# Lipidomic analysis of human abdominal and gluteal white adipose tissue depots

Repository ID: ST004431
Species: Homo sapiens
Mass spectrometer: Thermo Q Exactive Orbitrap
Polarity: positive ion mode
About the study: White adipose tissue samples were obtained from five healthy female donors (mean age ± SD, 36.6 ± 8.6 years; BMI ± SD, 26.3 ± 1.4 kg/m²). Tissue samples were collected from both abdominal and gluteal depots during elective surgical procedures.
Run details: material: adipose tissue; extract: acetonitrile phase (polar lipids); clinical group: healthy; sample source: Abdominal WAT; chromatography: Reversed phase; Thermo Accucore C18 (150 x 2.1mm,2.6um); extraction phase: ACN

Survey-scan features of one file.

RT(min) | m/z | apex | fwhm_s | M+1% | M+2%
8.54 | 727.5547 | 1.3e5 | 11 | - | -
8.54 | 859.5173 | 1.1e5 | 13 | - | -
8.54 | 811.5327 | 1.0e5 | 16 | - | -
8.54 | 742.5397 | 9.8e4 | 16 | - | -
8.54 | 585.3602 | 9.8e4 | 13 | - | -
8.54 | 547.4928 | 9.5e4 | 43 | - | -
8.54 | 374.0639 | 6.4e4 | 208 | - | -
8.54 | 412.8540 | 5.5e4 | 61 | - | -
8.54 | 296.2308 | 5.5e4 | 29 | - | -
8.54 | 295.2125 | 5.3e4 | 24 | - | -
8.54 | 358.1513 | 4.9e4 | 56 | - | -
8.59 | 978.8354 | 3.3e5 | 11 | 71 | -
8.59 | 971.7325 | 2.8e5 | 11 | 69 | -
8.59 | 824.7700 | 5.6e4 | 48 | - | -
8.59 | 287.1493 | 5.3e4 | 67 | - | -
8.63 | 311.9298 | 9.7e4 | 350 | - | -
8.63 | 372.0668 | 6.9e4 | 208 | - | -
8.63 | 362.2908 | 6.1e4 | 179 | - | -
8.63 | 314.2778 | 5.4e4 | 70 | - | -
8.68 | 752.5215 | 2.8e5 | 19 | 45 | -
8.68 | 764.5612 | 1.3e5 | 16 | - | -
8.68 | 372.1368 | 1.0e5 | 369 | - | -
8.68 | 719.8553 | 6.1e4 | 51 | - | -
8.68 | 265.2168 | 5.7e4 | 225 | - | -
8.68 | 647.3847 | 5.3e4 | 51 | - | -
8.68 | 287.2224 | 4.6e4 | 32 | - | -
8.72 | 828.5529 | 2.0e5 | 21 | 56 | -
8.72 | 339.2899 | 1.9e5 | 24 | - | -
8.72 | 788.5634 | 1.7e5 | 21 | 58 | -
8.72 | 336.1294 | 8.5e4 | 205 | - | -
8.72 | 874.5571 | 8.3e4 | 13 | - | -
8.72 | 293.1738 | 5.0e4 | 27 | - | -
8.76 | 890.5770 | 3.8e5 | 11 | 38 | -
8.76 | 792.5796 | 2.2e5 | 13 | 50 | -
8.76 | 494.5672 | 2.0e5 | 19 | 42 | -
8.76 | 634.8775 | 1.4e5 | 264 | - | -
8.76 | 808.5164 | 1.3e5 | 37 | - | -
8.76 | 535.4003 | 7.2e4 | 51 | - | -
8.76 | 483.3795 | 5.9e4 | 24 | - | -
8.76 | 641.3975 | 5.7e4 | 35 | - | -
8.76 | 260.1577 | 5.3e4 | 16 | - | -
8.76 | 615.4883 | 5.3e4 | 67 | - | -
8.76 | 659.5160 | 5.0e4 | 13 | - | -
8.81 | 1194.8213 | 5.5e5 | 11 | 78 | -
8.81 | 810.5297 | 2.7e5 | 13 | - | -
8.81 | 566.8902 | 2.3e5 | 224 | - | -
8.81 | 698.5007 | 1.1e5 | 13 | - | -
8.81 | 624.8489 | 1.0e5 | 251 | - | -
8.81 | 530.4421 | 6.7e4 | 27 | - | -
8.81 | 431.9184 | 4.7e4 | 27 | - | -
8.81 | 453.3442 | 4.3e4 | 16 | - | -
8.85 | 727.5783 | 1.2e5 | 24 | - | -
8.85 | 538.5572 | 7.5e4 | 29 | - | -
8.90 | 742.5627 | 2.8e5 | 11 | - | -
8.90 | 409.3112 | 1.4e5 | 11 | - | -
8.90 | 295.2124 | 5.4e4 | 29 | - | -
8.90 | 284.9107 | 4.9e4 | 43 | - | -
8.90 | 356.3892 | 4.8e4 | 24 | - | -
8.90 | 292.8640 | 4.8e4 | 32 | - | -
8.94 | 481.4741 | 8.2e4 | 21 | - | -
8.94 | 361.2737 | 6.4e4 | 11 | - | -
8.94 | 452.2348 | 5.7e4 | 32 | - | -
8.94 | 294.2411 | 4.3e4 | 21 | - | -
8.99 | 677.5606 | 4.7e5 | 16 | 43 | -
8.99 | 802.5374 | 3.7e5 | 16 | 57 | -
8.99 | 363.3111 | 5.8e4 | 43 | - | -
8.99 | 411.1197 | 4.4e4 | 27 | - | -
8.99 | 281.2117 | 4.3e4 | 24 | - | -
9.03 | 738.5449 | 1.6e5 | 19 | 43 | -
9.03 | 770.8525 | 6.0e4 | 29 | - | -
9.03 | 872.5402 | 4.7e4 | 11 | - | -
9.08 | 335.1260 | 4.1e5 | 243 | - | -
9.08 | 692.5241 | 3.3e5 | 16 | 46 | -
9.08 | 299.1108 | 1.7e5 | 158 | - | -
9.08 | 688.5267 | 1.0e5 | 38 | - | -
9.08 | 479.2629 | 5.7e4 | 112 | - | -
9.08 | 256.9626 | 5.6e4 | 131 | - | -
9.08 | 396.9077 | 5.6e4 | 29 | - | -
9.08 | 709.8266 | 5.1e4 | 32 | - | -
9.08 | 283.2272 | 5.0e4 | 19 | - | -
9.12 | 721.5862 | 1.2e5 | 13 | - | -
9.12 | 702.8652 | 9.6e4 | 205 | - | -
9.12 | 417.3467 | 6.2e4 | 115 | - | -
9.12 | 337.2357 | 6.1e4 | 136 | - | -
9.12 | 640.8358 | 4.9e4 | 35 | - | -
9.16 | 498.9026 | 3.3e5 | 259 | - | -
9.16 | 352.8983 | 2.4e5 | 277 | - | -
9.16 | 774.5280 | 1.8e5 | 11 | - | -
9.16 | 425.2159 | 1.6e5 | 369 | - | -
9.16 | 628.5527 | 1.4e5 | 339 | 54 | -
9.16 | 408.9201 | 5.0e4 | 37 | - | -
9.21 | 764.5264 | 1.3e5 | 19 | 49 | -
9.21 | 349.0608 | 7.2e4 | 37 | - | -
9.21 | 395.2891 | 5.6e4 | 11 | - | -
9.21 | 391.1079 | 4.8e4 | 53 | - | -
9.25 | 858.5272 | 4.0e5 | 13 | 56 | -
9.25 | 738.5089 | 3.3e5 | 11 | - | -
9.25 | 880.5923 | 3.2e5 | 13 | - | -
9.25 | 459.3838 | 1.3e5 | 19 | - | -
9.25 | 270.9783 | 1.1e5 | 320 | - | -
